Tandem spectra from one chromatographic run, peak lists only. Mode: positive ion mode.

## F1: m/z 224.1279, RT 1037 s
* 208.0334/100
* 192.0037/75
* 191.0035/7
* 190.0236/7
* 149.9466/5
* 136.1088/13
* 134.0210/10
* 120.0081/12
* 118.9973/7
* 74.0547/6

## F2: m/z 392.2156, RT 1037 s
* 392.2189/100
* 346.1328/8
* 293.2094/7
* 293.1606/6
* 275.1143/5
* 246.0862/7
* 208.0726/5
* 150.0260/43
* 149.0230/52
* 86.0983/8

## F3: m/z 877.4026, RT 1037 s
* 877.3911/37
* 500.2401/23
* 491.2688/8
* 387.1616/23
* 378.1683/100
* 360.1321/13
* 281.1020/14
* 245.1292/15
* 240.1017/9
* 217.1326/22

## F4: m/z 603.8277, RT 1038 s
* 382.1588/33
* 339.2045/42
* 324.2357/41
* 299.1617/59
* 279.1718/100
* 275.0807/28
* 183.1605/31
* 181.0938/35
* 166.0838/44
* 86.0972/53

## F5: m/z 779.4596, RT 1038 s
* 593.3772/100
* 593.3536/22
* 593.3272/18
* 534.1715/15
* 480.2787/98
* 480.2545/14
* 409.2516/38
* 409.2298/17
* 381.2355/38
* 157.1350/19

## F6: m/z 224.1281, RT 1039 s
* 208.0294/100
* 207.0274/13
* 192.0015/78
* 178.0854/11
* 165.9715/8
* 141.9361/17
* 134.0140/7
* 133.0079/7
* 116.0038/9
* 68.0588/7

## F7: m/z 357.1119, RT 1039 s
* 357.1104/100
* 313.1049/22
* 311.1713/29
* 270.1296/40
* 270.1049/40
* 256.1022/26
* 252.9647/19
* 200.0371/23
* 186.0345/22
* 86.0941/30

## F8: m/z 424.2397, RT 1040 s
* 406.2189/100
* 406.1384/56
* 380.2136/64
* 293.1281/38
* 265.1238/18
* 237.1138/25
* 226.0362/17
* 216.0795/24
* 186.0629/23
* 179.1435/15

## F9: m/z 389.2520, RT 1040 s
* 389.2501/100
* 372.0908/20
* 282.0417/13
* 268.0007/25
* 266.9932/10
* 251.9617/8
* 249.9847/14
* 207.0145/9
* 147.1226/12
* 73.0487/11

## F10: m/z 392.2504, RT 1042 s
* 374.2508/14
* 199.1767/8
* 175.1399/7
* 167.0333/14
* 150.0257/53
* 149.1304/4
* 149.0236/100
* 122.0308/8
* 121.0261/7
* 86.0986/24

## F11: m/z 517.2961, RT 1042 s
* 475.2477/38
* 475.2385/95
* 446.2200/74
* 385.7222/86
* 362.1621/100
* 344.1495/49
* 163.1049/45
* 86.0936/41
* 72.0855/30
* 70.0663/44

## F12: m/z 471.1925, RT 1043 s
* 453.2022/100
* 453.1121/12
* 254.0868/37
* 227.1619/18
* 169.0545/23
* 86.0973/57

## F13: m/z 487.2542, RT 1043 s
* 487.2491/100
* 469.1567/10
* 294.1653/8
* 293.1230/19
* 263.1522/4
* 263.1352/25
* 245.1903/7
* 217.1271/7
* 86.0933/4
* 70.0675/11

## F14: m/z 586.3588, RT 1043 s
* 586.3566/100
* 569.2361/25
* 568.2568/8
* 211.1435/25
* 120.0751/4
* 70.0694/9

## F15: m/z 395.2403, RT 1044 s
* 395.2369/100
* 377.1993/5
* 377.1295/4
* 359.2766/13
* 310.0989/4
* 220.0073/3
* 171.1167/3
* 162.0987/3
* 158.0634/3
* 65.0412/2

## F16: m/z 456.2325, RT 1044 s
* 438.2753/11
* 297.1391/100
* 281.1819/53
* 246.1303/33
* 202.0994/15
* 172.0836/14
* 132.1034/88
* 128.0778/24
* 100.0384/11
* 86.1018/15

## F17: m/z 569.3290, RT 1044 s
* 569.3365/85
* 531.2156/41
* 410.1996/36
* 410.1725/48
* 282.1446/100
* 254.1438/43
* 197.1297/25
* 197.1168/17
* 136.0744/14
* 86.1022/19

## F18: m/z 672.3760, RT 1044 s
* 479.1996/100
* 428.1109/27
* 380.1419/13
* 317.1493/47
* 295.2199/17
* 163.0661/50
* 155.1059/73
* 145.0520/24

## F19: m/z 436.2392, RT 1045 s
* 418.2447/21
* 418.2202/100
* 418.1959/21
* 305.1500/82
* 305.1298/43
* 259.1328/22
* 233.1632/21
* 192.1080/44
* 164.1006/20
* 149.0174/26

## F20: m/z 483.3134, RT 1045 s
* 465.1688/18
* 437.1860/17
* 255.1723/100
* 239.0484/25
* 229.1615/16
* 229.1444/16
* 211.1456/24
* 209.1345/12
* 86.0935/13
* 72.0844/15

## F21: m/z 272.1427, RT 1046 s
* 272.1430/100
* 270.1286/4
* 256.1100/32
* 244.1082/9
* 243.1039/29
* 242.0944/7
* 241.0897/4
* 215.0858/4
* 202.0779/5
* 167.0707/4

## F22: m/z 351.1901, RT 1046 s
* 351.1859/10
* 287.2022/4
* 262.1539/17
* 234.1721/3
* 234.1466/100
* 234.1216/3
* 121.0653/4
* 103.0557/11
* 86.0978/48
* 69.0723/5

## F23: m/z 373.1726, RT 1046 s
* 357.0662/62
* 302.1263/36
* 284.1347/19
* 283.0486/38
* 269.0027/77
* 268.9890/100
* 267.0045/63
* 252.9624/60
* 75.0445/32
* 73.0491/44

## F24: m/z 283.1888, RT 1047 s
* 283.1901/34
* 213.1540/89
* 209.1663/59
* 207.0114/88
* 152.0329/100
* 143.0877/73
* 112.1040/64
* 105.0695/62
* 69.0718/34
* 59.0513/62

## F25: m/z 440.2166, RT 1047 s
* 440.2122/100
* 422.1331/12
* 404.2578/8
* 348.0851/10
* 327.1349/29
* 229.1580/11
* 226.0340/11
* 86.0977/3

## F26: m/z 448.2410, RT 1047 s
* 448.2455/18
* 430.2441/43
* 430.2145/100
* 402.1975/17
* 349.1663/23
* 317.1345/15
* 301.1203/22
* 263.1409/7
* 171.1215/16
* 81.0324/11

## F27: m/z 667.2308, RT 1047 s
* 667.2302/100
* 665.0640/4
* 440.1489/7
* 440.1303/6
* 429.0949/4
* 381.1156/3
* 355.0670/4
* 341.0160/5
* 231.0573/2
* 167.0778/1

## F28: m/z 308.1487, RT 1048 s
* 290.2105/100
* 262.2158/25
* 192.1374/14
* 190.1204/4
* 179.1293/19
* 178.1231/5
* 136.0753/21
* 123.0676/7
* 122.0604/25
* 94.0669/7

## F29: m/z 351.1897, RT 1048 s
* 351.1852/25
* 333.2167/7
* 333.2012/23
* 315.1407/10
* 293.0711/9
* 269.2007/9
* 237.0701/8
* 234.1458/100
* 86.0986/42
* 69.0723/4

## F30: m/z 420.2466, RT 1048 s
* 402.2313/49
* 355.1732/37
* 233.1717/30
* 176.0710/7
* 166.0849/48
* 149.0232/45
* 148.0791/30
* 120.0789/89
* 86.0954/100
* 72.0962/17

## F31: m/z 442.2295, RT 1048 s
* 442.2348/100
* 406.2178/11
* 396.1710/9
* 295.1542/27
* 277.1451/2
* 252.0797/7
* 182.0839/5
* 182.0759/2
* 152.9799/4
* 86.0932/4

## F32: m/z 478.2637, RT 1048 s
* 478.2591/100
* 460.2978/26
* 432.0768/15
* 400.1508/14
* 246.0910/19
* 245.0887/19
* 182.0561/14
* 181.0468/18
* 167.0675/43
* 120.0782/13

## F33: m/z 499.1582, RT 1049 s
* 352.1912/79
* 319.2216/100
* 171.0927/37

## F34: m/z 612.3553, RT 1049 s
* 576.2819/52
* 541.3074/50
* 357.0648/82
* 355.0796/61
* 355.0624/54
* 295.2426/56
* 287.1566/49
* 282.0498/85
* 266.9889/100
* 211.0696/52

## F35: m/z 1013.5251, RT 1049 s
* 1013.5322/68
* 848.4624/100
* 773.4613/15
* 735.3921/21
* 735.3597/72
* 664.3384/19
* 563.3174/26
* 550.2949/26
* 451.2133/19
* 398.2361/39

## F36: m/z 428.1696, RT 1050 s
* 383.1094/100
* 381.8844/4
* 368.0746/8
* 351.0938/4
* 333.0673/8
* 321.0533/6
* 307.0863/6
* 295.0970/6
* 293.0496/6
* 190.0796/4

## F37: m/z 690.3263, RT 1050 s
* 690.3309/10
* 654.2100/3
* 312.0929/3
* 308.2216/100
* 308.1830/1
* 290.2111/11

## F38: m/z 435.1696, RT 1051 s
* 418.1932/16
* 417.1837/16
* 268.0515/100
* 247.1036/24
* 240.0708/24
* 86.0993/7
* 67.0600/12

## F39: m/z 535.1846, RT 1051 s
* 535.1864/70
* 517.2011/61
* 323.1493/48
* 295.1661/46
* 277.1864/100
* 269.1049/33
* 259.0693/21
* 183.0255/54
* 162.0891/25
* 153.9980/46

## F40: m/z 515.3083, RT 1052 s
* 497.1773/26
* 469.1254/39
* 451.0721/31
* 360.1877/100
* 343.0417/30
* 263.1399/72
* 243.1301/48
* 213.1217/69
* 86.0989/34
* 70.0660/31

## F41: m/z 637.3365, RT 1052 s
* 637.3326/100
* 619.2734/21
* 619.2242/14
* 619.1750/14
* 580.1832/14
* 573.2085/14
* 531.1852/13
* 336.1629/24
* 250.1065/18
* 213.1300/19

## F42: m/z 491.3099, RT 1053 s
* 491.3100/100
* 473.2222/49
* 419.1300/46
* 336.1445/21
* 334.1745/62
* 281.1500/19
* 270.0918/19
* 245.1583/26
* 217.0907/25
* 138.0936/13

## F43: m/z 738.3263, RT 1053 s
* 738.3224/100
* 720.3334/15
* 720.2568/22
* 702.3176/22
* 532.2849/25
* 367.2048/11
* 136.0736/3

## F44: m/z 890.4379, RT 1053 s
* 872.4561/23
* 741.4182/9
* 628.2961/100
* 600.3051/11
* 515.2271/50
* 515.2034/15
* 391.2044/9
* 368.1633/11
* 368.1492/21
* 240.0925/12

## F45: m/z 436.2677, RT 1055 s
* 418.1221/9
* 346.0853/17
* 295.2337/16
* 285.1548/12
* 243.1317/11
* 227.0608/10
* 192.0976/16
* 163.1119/12
* 149.0257/34
* 124.0404/100

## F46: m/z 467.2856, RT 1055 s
* 449.2496/39
* 449.1704/30
* 421.1243/10
* 286.1089/24
* 281.0836/31
* 218.0868/14
* 211.1444/14
* 144.0995/100
* 72.0764/12
* 70.0671/51

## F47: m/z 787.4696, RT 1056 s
* 622.3385/59
* 509.2835/45
* 509.2641/69
* 438.2365/100
* 410.2338/22
* 381.2154/32
* 367.2318/14
* 324.1926/20
* 299.1697/28
* 271.1806/15

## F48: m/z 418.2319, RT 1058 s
* 401.1749/4
* 386.0741/7
* 263.1397/100
* 199.1452/5
* 193.0761/5
* 177.0669/3
* 166.0869/5
* 93.0726/7
* 86.0967/5
* 70.0672/50

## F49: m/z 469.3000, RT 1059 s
* 352.1716/26
* 338.2080/82
* 245.1787/73
* 161.0629/4
* 152.0685/4
* 86.0980/100
* 84.0439/19

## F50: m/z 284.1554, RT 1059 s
* 284.1547/100
* 225.0897/17
* 192.1437/10
* 186.0926/20
* 156.0755/35
* 136.1140/17
* 105.0695/11
* 91.0563/21
* 84.9585/10
* 55.0571/8

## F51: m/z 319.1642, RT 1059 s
* 301.1423/15
* 273.1543/36
* 245.1671/100
* 161.1175/15
* 133.0924/10
* 132.0825/74
* 130.0703/65
* 115.0503/9
* 105.0711/24
* 86.0989/39

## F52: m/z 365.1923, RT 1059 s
* 365.1951/100
* 347.2232/10
* 347.1654/10
* 329.2408/10
* 293.2271/9
* 293.2113/5
* 252.1313/9
* 95.0881/16
* 93.0712/5
* 55.0587/8

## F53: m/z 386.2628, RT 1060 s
* 368.2656/10
* 368.2440/10
* 368.2142/13
* 341.0891/10
* 255.1737/18
* 245.1970/15
* 193.0961/24
* 148.0683/7
* 131.0876/9
* 86.0983/100

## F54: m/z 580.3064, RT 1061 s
* 580.3048/100
* 464.1225/18
* 458.1477/12
* 415.2381/17
* 387.2351/25
* 302.1513/41
* 302.1376/19
* 267.0910/14
* 217.1325/49
* 86.1000/10

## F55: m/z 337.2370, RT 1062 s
* 248.1406/64
* 192.1106/28
* 191.0450/14
* 159.1113/13
* 120.0791/100
* 81.0724/37

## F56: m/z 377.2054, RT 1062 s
* 279.1695/7
* 187.0845/6
* 166.1287/11
* 166.1168/16
* 120.0822/9
* 107.0878/17
* 99.0456/33
* 95.0471/16
* 86.0982/100
* 57.0392/9

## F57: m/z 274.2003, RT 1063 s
* 228.1105/9
* 201.0450/100
* 173.0504/8
* 171.0392/10
* 81.0729/2
* 79.0582/7
* 77.0415/9

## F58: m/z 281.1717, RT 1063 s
* 281.1690/100
* 265.0166/26
* 248.9915/6
* 248.9810/3
* 207.0255/2
* 191.0010/3
* 151.0310/10
* 150.0295/3
* 150.0228/9
* 149.0278/9

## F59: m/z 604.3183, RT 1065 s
* 425.2862/83
* 339.1578/74
* 258.0876/49
* 211.1537/44
* 166.0921/26
* 136.0711/100
* 120.0827/33
* 86.0991/9

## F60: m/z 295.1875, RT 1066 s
* 295.1846/100
* 259.1577/12
* 222.1067/11
* 136.0736/6
* 133.1094/4
* 94.0691/3
* 93.0725/3
* 91.0515/5
* 72.9362/6
* 55.0573/12

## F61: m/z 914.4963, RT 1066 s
* 914.5004/62
* 749.4062/100
* 636.3207/49
* 618.3425/37
* 618.3221/66
* 593.3436/32
* 547.3040/34
* 547.2809/37
* 478.2613/69
* 421.2445/29

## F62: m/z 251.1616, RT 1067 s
* 161.0163/53
* 150.0469/34
* 91.0604/100
* 79.0570/25
* 67.0564/23
* 55.9387/21

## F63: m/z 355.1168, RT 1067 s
* 337.1122/9
* 279.0630/6
* 277.0826/9
* 231.0637/16
* 216.0402/5
* 175.0783/6
* 137.0595/100
* 122.0381/19
* 109.0646/6
* 94.0429/8

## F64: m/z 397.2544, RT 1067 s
* 397.2498/100
* 361.1411/6
* 344.2696/12
* 319.1078/4
* 312.1241/2
* 150.0331/3
* 129.0685/2
* 123.1073/2

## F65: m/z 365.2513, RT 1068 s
* 347.2205/17
* 293.2124/41
* 275.1844/11
* 220.1343/100
* 157.0979/11
* 138.0886/19
* 79.0574/12
* 72.0823/50
* 67.0588/18
* 55.0605/20

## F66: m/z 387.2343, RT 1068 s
* 387.2321/100
* 288.1145/14
* 288.0985/4

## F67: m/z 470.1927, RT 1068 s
* 322.0653/23
* 320.1194/15
* 267.1555/86
* 198.0927/100
* 170.0952/87
* 170.0771/22
* 168.0815/33
* 153.0733/21
* 136.1214/15
* 70.0676/26

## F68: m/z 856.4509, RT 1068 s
* 856.4559/8
* 838.3287/8
* 691.3590/10
* 594.3221/100
* 481.2469/88
* 465.1716/6
* 453.2549/15
* 368.1567/86
* 263.1415/14
* 240.1087/9

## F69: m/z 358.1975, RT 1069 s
* 341.0865/100
* 340.1462/69
* 295.1558/29
* 198.1526/53
* 193.0924/26
* 165.1050/37
* 145.0653/20
* 141.0715/32
* 141.0619/25
* 69.0716/36

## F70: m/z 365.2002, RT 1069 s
* 302.1472/5
* 252.1238/15
* 248.1387/15
* 248.1228/11
* 220.1306/100
* 121.0692/10
* 103.0590/4
* 86.0939/3
* 72.0835/44
* 55.0573/6

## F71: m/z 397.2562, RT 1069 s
* 335.2421/75
* 239.0822/32
* 204.1078/29
* 168.0669/80
* 149.0183/100
* 133.0842/71
* 105.0709/63
* 72.0837/17

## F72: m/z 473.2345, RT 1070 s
* 473.2296/100
* 455.2192/31
* 207.0834/21
* 188.1118/10
* 186.0919/73
* 186.0733/10
* 169.0774/10
* 147.0685/13
* 130.0459/25
* 86.0959/14

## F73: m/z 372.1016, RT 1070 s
* 356.0687/49
* 355.1026/17
* 268.0011/100
* 267.0031/46
* 266.0180/24
* 251.9680/53
* 250.9702/17
* 249.9865/18
* 248.9922/19
* 162.1048/17

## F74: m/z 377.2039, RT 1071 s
* 377.2032/100
* 360.2632/6
* 349.1797/12
* 331.1969/5
* 331.1872/8
* 219.0811/1
* 194.1079/4
* 189.0847/2
* 120.0831/9
* 91.0570/2

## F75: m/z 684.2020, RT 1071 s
* 684.2115/90
* 429.0885/100
* 355.0660/19
* 341.0108/68
* 281.0491/17
* 267.0100/12
* 266.9937/25
* 231.0957/12
* 221.0835/49
* 207.0322/22

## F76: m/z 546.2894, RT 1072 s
* 331.1424/13
* 270.1435/100
* 247.0956/4
* 173.0927/36
* 150.0950/32
* 115.0540/5
* 70.0694/13

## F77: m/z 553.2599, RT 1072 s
* 456.2013/40
* 375.1562/100
* 370.1150/18
* 278.0967/35
* 240.1017/40
* 228.1308/28
* 206.1320/27
* 166.0804/18
* 129.1019/40
* 120.0831/41

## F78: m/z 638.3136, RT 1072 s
* 638.3145/100
* 620.2235/8
* 602.2551/3
* 500.1363/2
* 475.2522/49
* 378.1613/8
* 310.0668/7
* 245.1230/10
* 244.1286/3

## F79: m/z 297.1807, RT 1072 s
* 281.0502/100
* 265.0126/72
* 248.9882/76
* 207.0274/44
* 205.0090/25
* 198.1071/19
* 192.9839/16
* 190.9992/24
* 138.0893/46
* 110.0958/26

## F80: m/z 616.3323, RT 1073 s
* 616.3353/26
* 422.1965/3
* 392.2264/6
* 279.1308/100
* 261.1145/14
* 233.1339/7
* 197.1237/6
* 86.1004/1
* 70.0705/2
* 70.0648/7

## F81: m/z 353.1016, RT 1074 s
* 353.0970/100
* 321.0782/42
* 309.1054/43
* 292.0677/35
* 277.0794/28
* 249.0927/28
* 249.0459/31
* 245.0573/30
* 205.0614/27
* 189.0661/41

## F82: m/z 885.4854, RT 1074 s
* 720.4070/94
* 607.3234/100
* 606.3392/18
* 606.3099/25
* 536.2957/30
* 536.2741/19
* 535.2930/22
* 479.2743/18
* 478.2605/17
* 422.2460/17

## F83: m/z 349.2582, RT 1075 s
* 321.1036/25
* 295.2300/24
* 277.2260/15
* 259.1995/100
* 155.1019/11
* 131.0907/16
* 127.0506/16
* 107.0818/19
* 91.0556/13
* 81.0691/12

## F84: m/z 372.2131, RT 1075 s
* 356.0622/27
* 282.0489/24
* 267.9997/100
* 266.0151/22
* 251.9653/61
* 250.9634/44
* 248.9944/19
* 130.0497/20
* 86.0990/17
* 73.0504/35

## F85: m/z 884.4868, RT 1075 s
* 884.4914/37
* 719.3999/80
* 606.3168/100
* 563.3000/7
* 535.2817/71
* 478.2618/19
* 421.2409/16
* 398.2465/7
* 393.2486/11
* 294.1761/6

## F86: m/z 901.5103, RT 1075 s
* 884.4964/100
* 719.4309/31
* 719.4014/39
* 606.3276/55
* 563.3338/5
* 535.2855/31
* 478.2464/5
* 464.2459/11
* 421.2487/9
* 393.2532/7

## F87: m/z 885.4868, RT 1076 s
* 885.4818/80
* 720.4164/100
* 719.3854/23
* 607.3324/84
* 606.3117/42
* 536.2987/34
* 536.2719/18
* 535.2895/27
* 479.2729/24
* 421.2454/14

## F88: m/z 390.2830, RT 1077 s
* 373.0899/35
* 357.0855/23
* 337.2374/22
* 337.2154/33
* 309.1902/21
* 268.9890/29
* 252.9589/100
* 111.0850/32
* 86.0934/22
* 81.0711/27

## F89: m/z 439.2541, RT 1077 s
* 395.1655/25
* 349.2209/23
* 262.0923/40
* 256.1827/20
* 256.1732/60
* 256.1608/100
* 226.0807/38
* 171.0790/49
* 147.0758/23
* 91.0564/24

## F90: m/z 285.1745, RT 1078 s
* 239.1750/29
* 211.1826/100
* 185.0880/5
* 165.0834/35
* 155.1160/9
* 98.0940/65
* 88.0442/10
* 86.0989/26
* 81.0748/16
* 71.0824/26

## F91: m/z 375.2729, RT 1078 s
* 321.2492/58
* 291.2246/55
* 271.0045/80
* 269.0028/100
* 185.0602/44
* 161.0852/41
* 139.1111/38
* 137.0905/48
* 109.0653/68
* 83.0525/59

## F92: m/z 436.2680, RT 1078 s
* 277.2015/13
* 181.1198/10
* 149.0214/18
* 136.0794/15
* 124.0416/100
* 93.0749/2
* 93.0691/7
* 78.0369/7
* 71.0884/8
* 55.0592/2

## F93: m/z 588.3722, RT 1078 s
* 376.2099/25
* 326.2477/8
* 308.1612/5
* 263.1391/100
* 213.1584/8
* 211.1363/4
* 190.0533/6
* 185.1656/20
* 86.0968/10
* 70.0666/14

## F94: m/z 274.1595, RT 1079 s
* 274.1595/79
* 228.1038/13
* 201.0450/100
* 165.0698/12
* 148.9589/7
* 128.0611/6
* 105.0731/32
* 103.0532/15
* 79.0520/11
* 77.0400/15

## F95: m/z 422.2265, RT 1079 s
* 422.2285/100
* 351.2134/7
* 308.2070/9
* 292.1610/9
* 263.1442/26
* 194.0793/22
* 188.0663/15
* 166.1157/27
* 166.0849/28
* 86.0995/7

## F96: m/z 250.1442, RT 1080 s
* 250.1408/53
* 166.0904/43
* 120.0793/100
* 103.0541/25
* 77.0391/4
* 57.0729/9
* 51.0252/6

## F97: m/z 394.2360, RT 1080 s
* 394.2332/50
* 367.2418/39
* 290.2133/35
* 278.2257/34
* 223.1385/30
* 183.1526/38
* 166.0867/39
* 138.0605/24
* 120.0783/100
* 70.0700/30

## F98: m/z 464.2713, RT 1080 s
* 464.2684/100
* 418.2579/2
* 351.1904/38
* 351.1620/3
* 305.1782/8
* 252.1252/21
* 233.1190/1
* 202.0875/3
* 184.1101/2
* 139.0364/2

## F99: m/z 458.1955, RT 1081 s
* 440.2334/100
* 311.0976/28
* 235.0915/49

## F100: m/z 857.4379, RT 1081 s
* 857.4352/82
* 595.3448/19
* 595.3079/100
* 482.2255/82
* 482.2038/44
* 454.2394/19
* 454.2177/8
* 369.1389/85
* 263.1384/20
* 240.0962/22

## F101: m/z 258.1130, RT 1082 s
* 212.1083/6
* 173.0588/36
* 172.0757/32
* 145.0675/19
* 144.0749/24
* 129.0740/5
* 128.0610/11
* 117.0679/65
* 115.0532/100
* 91.0560/36

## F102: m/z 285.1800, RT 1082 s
* 285.1776/6
* 239.1861/7
* 239.1713/16
* 211.1826/100
* 155.1239/6
* 154.1640/11
* 126.0889/6
* 98.0974/16
* 88.0428/6
* 86.0978/15

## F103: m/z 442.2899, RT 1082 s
* 442.2936/77
* 311.1951/45
* 295.1613/22
* 295.1477/16
* 231.1712/51
* 214.0995/19
* 212.1308/100
* 184.1375/63
* 184.1259/22
* 86.0983/76

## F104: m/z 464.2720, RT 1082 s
* 464.2743/100
* 367.2398/4
* 351.2107/8
* 351.1836/39
* 350.1955/9
* 305.1905/22
* 252.1172/40
* 233.1254/5
* 206.1127/5
* 79.0531/4

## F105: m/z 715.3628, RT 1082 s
* 582.3510/7
* 582.3141/10
* 554.3405/7
* 554.3033/9
* 378.1625/100
* 360.1588/5
* 281.1098/10
* 245.1328/12
* 217.1314/21
* 70.0670/8

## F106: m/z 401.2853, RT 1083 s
* 401.2810/100
* 383.2563/3
* 383.1375/8
* 355.1293/5
* 241.0918/4
* 219.0904/2
* 217.0882/11
* 207.1209/4
* 206.0914/2
* 72.0830/3

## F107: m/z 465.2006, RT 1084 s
* 447.1942/100
* 447.1494/78
* 351.2028/20
* 293.0919/54
* 293.0711/27
* 287.1220/9
* 265.0880/9
* 264.0836/34

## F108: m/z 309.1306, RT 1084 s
* 291.2126/86
* 291.1909/43
* 251.1127/100
* 228.0892/57
* 208.1031/55
* 195.1100/53
* 181.0951/51
* 161.0959/64
* 150.0797/62
* 83.0525/46

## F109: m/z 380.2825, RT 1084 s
* 362.2552/42
* 320.2569/40
* 302.2492/100
* 285.1180/25
* 267.1277/18
* 248.1243/23
* 137.0604/13
* 136.0363/43
* 108.0419/35
* 86.0967/19

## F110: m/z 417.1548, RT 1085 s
* 417.1575/22
* 381.1430/28
* 191.0726/20
* 191.0576/10
* 181.0513/43
* 173.0559/28
* 169.0646/18
* 167.0712/100
* 148.0465/17
* 117.0708/11

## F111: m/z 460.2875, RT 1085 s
* 460.2903/26
* 414.2241/100
* 414.1552/100
* 214.0872/72
* 195.0691/51
* 137.0616/14
* 132.0994/14

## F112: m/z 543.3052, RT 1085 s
* 543.3061/100
* 507.2182/4
* 352.1119/3
* 207.0651/5

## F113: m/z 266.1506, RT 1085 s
* 266.1468/76
* 220.1388/62
* 220.0712/27
* 166.1172/18
* 152.0814/100
* 135.1032/22
* 109.0746/60
* 108.0670/22
* 107.0591/34
* 66.0381/23

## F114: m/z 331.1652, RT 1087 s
* 315.0525/100
* 313.0337/27
* 285.0426/31
* 270.0535/23
* 258.0427/18
* 239.0887/17
* 186.0912/59
* 169.0783/24
* 156.0718/17
* 138.0941/27

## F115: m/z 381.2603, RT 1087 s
* 336.1923/31
* 335.0883/92
* 238.1644/77
* 223.1047/100
* 169.1002/65

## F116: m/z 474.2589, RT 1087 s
* 359.1979/30
* 359.1872/30
* 341.1984/41
* 269.1068/21
* 246.1122/100
* 229.1574/53
* 218.1138/24
* 200.1129/18
* 120.0824/78
* 116.0719/17

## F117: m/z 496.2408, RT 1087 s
* 496.2405/100
* 494.6784/1
* 399.1867/12
* 383.1715/2
* 293.2148/6
* 286.1077/8
* 147.1154/3

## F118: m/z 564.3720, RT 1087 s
* 564.3734/100
* 546.3528/26
* 528.3621/4
* 370.3407/8
* 370.3232/10
* 352.3254/32
* 352.3097/9
* 334.3156/22
* 272.2157/11
* 254.2296/4

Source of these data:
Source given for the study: vinegar
Instrument: Agilent 5977B,  TripleTOF5600
Material: commercial vinegar
Data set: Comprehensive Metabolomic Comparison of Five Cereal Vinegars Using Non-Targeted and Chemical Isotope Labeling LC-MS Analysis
